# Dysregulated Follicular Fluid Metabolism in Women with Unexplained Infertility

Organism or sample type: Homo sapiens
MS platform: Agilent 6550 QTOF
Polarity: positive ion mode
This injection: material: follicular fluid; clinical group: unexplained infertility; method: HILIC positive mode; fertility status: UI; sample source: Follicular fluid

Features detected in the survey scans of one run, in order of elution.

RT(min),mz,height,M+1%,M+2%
17.58,844.7319,3.3e3,-,-
17.58,495.1459,2.9e3,-,-
17.58,675.1712,2.8e3,-,-
17.58,290.1194,1.5e3,-,-
17.58,114.0646,1.5e3,-,-
17.64,361.0914,9.3e3,25,-
17.64,782.7159,9.0e3,53,-
17.64,853.7185,8.4e3,61,-
17.64,895.7098,7.2e3,-,-
17.64,575.4981,6.4e3,-,-
17.64,601.5146,5.7e3,-,-
17.64,924.7900,5.5e3,-,-
17.64,827.7027,5.4e3,56,-
17.64,926.8035,5.2e3,57,-
17.64,463.1009,5.0e3,-,-
17.64,860.7628,4.5e3,-,-
17.64,801.6815,4.4e3,-,-
17.64,921.7242,3.7e3,-,-
17.64,523.4680,3.4e3,-,-
17.64,549.4833,3.1e3,-,-
17.64,886.7779,2.8e3,-,-
17.64,869.6973,2.7e3,-,-
17.64,839.7016,2.5e3,-,-
17.64,360.0949,2.5e3,-,-
17.64,537.4829,2.5e3,-,-
17.64,471.0895,2.5e3,-,-
17.64,243.1115,2.5e3,-,-
17.64,858.7479,2.1e3,-,-
17.64,253.1627,1.7e3,-,-
17.72,855.7337,9.0e3,58,27
17.72,907.7640,8.9e3,58,-
17.72,862.7785,8.8e3,64,-
17.72,577.5138,8.7e3,46,-
17.72,838.7772,8.1e3,44,-
17.72,888.7938,6.2e3,56,-
17.72,551.4988,5.3e3,39,-
17.72,603.5286,5.1e3,-,-
17.72,829.7167,3.6e3,49,-
17.72,928.8206,3.3e3,-,-
17.72,841.7182,3.1e3,-,-
